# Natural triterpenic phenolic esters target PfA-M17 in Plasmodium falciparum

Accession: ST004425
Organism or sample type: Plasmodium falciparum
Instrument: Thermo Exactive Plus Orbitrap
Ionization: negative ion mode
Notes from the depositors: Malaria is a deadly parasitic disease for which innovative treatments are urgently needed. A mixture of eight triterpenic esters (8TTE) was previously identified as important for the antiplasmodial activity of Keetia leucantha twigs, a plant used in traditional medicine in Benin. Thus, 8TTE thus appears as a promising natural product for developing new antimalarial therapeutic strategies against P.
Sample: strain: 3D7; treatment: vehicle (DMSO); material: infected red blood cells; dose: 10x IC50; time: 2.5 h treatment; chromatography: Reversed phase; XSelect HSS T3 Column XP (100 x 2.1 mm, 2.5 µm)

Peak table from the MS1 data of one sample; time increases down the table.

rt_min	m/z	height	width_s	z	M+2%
20.92	421.379	7.0e5	10	-	-
20.92	568.468	5.6e5	8	-	-
20.92	431.311	5.6e5	7	-	-
20.93	443.384	1.7e6	4	1	-
20.93	373.270	8.3e5	6	-	-
20.93	283.080	6.0e5	4	-	-
20.93	323.189	5.4e5	4	-	-
20.94	430.280	2.9e6	4	1	-
20.94	336.254	1.2e6	6	1	-
20.94	691.573	9.1e5	3	1	-
20.95	544.267	2.4e6	5	1	-
20.95	745.501	1.8e6	56	-	-
20.95	520.267	1.5e6	5	1	-
20.95	717.525	1.2e6	46	1	-
20.95	435.285	1.1e6	6	1	49
20.95	250.144	1.0e6	4	-	-
20.95	388.266	7.9e5	4	-	-
20.95	363.241	6.0e5	6	-	-
20.95	760.511	5.8e5	54	-	-
20.95	417.288	5.1e5	10	-	-
20.96	567.484	3.1e6	4	1	8
20.96	389.263	1.3e6	6	1	-
20.96	344.259	1.2e6	5	1	85
20.96	431.340	6.1e5	6	-	-
20.96	369.311	6.1e5	7	1	-
20.96	701.512	4.6e5	4	1	-
20.97	455.384	4.6e6	7	1	-
20.97	334.238	3.2e6	6	1	-
20.97	483.379	1.4e6	6	1	-
20.97	319.215	1.3e6	4	1	31
20.97	624.530	5.8e5	4	-	-
20.97	262.181	5.6e5	6	-	-
20.97	510.390	4.9e5	7	-	-
20.97	459.335	4.6e5	4	-	-
20.98	788.543	2.6e6	73	1	9
20.98	343.259	2.4e6	6	-	-
20.98	376.262	1.1e6	4	1	-
20.98	578.489	6.2e5	5	1	-
20.98	493.364	5.9e5	28	-	-
20.99	429.368	4.4e5	6	-	-
21.00	461.322	6.8e5	8	-	-
21.00	390.289	5.3e5	5	-	-
21.01	499.374	8.4e5	7	1	-
21.01	512.442	5.6e5	17	1	-
21.01	475.330	4.9e5	6	-	-
21.02	625.525	4.4e5	5	-	-
21.02	414.333	4.4e5	7	1	-
21.04	445.327	4.4e5	8	-	-
21.04	619.287	8.3e5	5	1	-
21.04	405.311	6.0e5	6	1	-
21.06	343.296	1.3e6	5	1	-
21.06	568.432	1.1e6	6	1	-
21.06	496.375	7.5e5	7	1	-
21.06	332.224	6.3e5	5	-	-
21.06	612.494	6.0e5	3	1	-
21.06	472.330	5.0e5	7	-	-
21.07	465.332	3.9e6	6	1	5
21.07	255.232	3.4e6	8	1	-
21.07	399.358	1.9e6	8	1	-
21.07	368.327	1.0e6	5	1	-
21.07	374.265	7.2e5	6	-	-
21.07	404.304	7.1e5	7	-	-
21.09	544.267	2.2e6	5	1	-
21.10	337.286	2.0e6	8	1	-
21.10	373.262	1.8e6	7	-	-
21.11	520.267	1.3e6	6	1	-
21.11	375.259	7.0e5	7	-	-
21.11	387.322	4.3e5	5	-	-
21.12	457.364	7.3e5	8	1	-
21.12	755.661	4.8e5	5	1	-
21.13	399.322	2.2e6	7	1	-
21.13	475.391	2.2e6	5	1	-
21.13	471.379	1.6e6	7	1	-
21.13	367.296	1.3e6	6	1	-
21.13	519.398	5.7e5	5	-	-
21.13	447.335	5.5e5	8	-	-
21.13	474.395	5.3e5	5	-	-
21.13	397.342	5.1e5	6	-	-
21.13	484.375	4.8e5	8	1	-
21.14	469.363	4.2e6	11	1	4
21.14	570.282	1.0e6	5	1	-
21.14	339.301	5.0e5	6	1	-
21.14	380.280	5.0e5	6	-	-
21.15	425.301	4.7e6	5	1	5
21.15	384.275	2.9e6	5	1	-
21.15	365.280	2.2e6	6	1	-
21.16	568.504	8.2e5	13	-	-
21.16	409.343	6.0e5	15	1	-
21.17	445.319	8.0e5	15	1	27
21.17	430.328	4.5e5	7	-	-
21.18	443.348	6.3e5	11	1	-
21.19	263.165	2.8e6	6	1	-
21.19	334.239	1.2e6	5	1	-
21.19	485.358	1.1e6	7	1	-
21.19	378.337	9.6e5	6	1	-
21.19	461.314	5.3e5	7	1	-
21.20	355.296	3.6e6	6	1	-
21.20	453.369	1.2e6	10	1	-
21.20	486.390	9.1e5	32	1	-
21.20	359.291	5.8e5	7	-	-
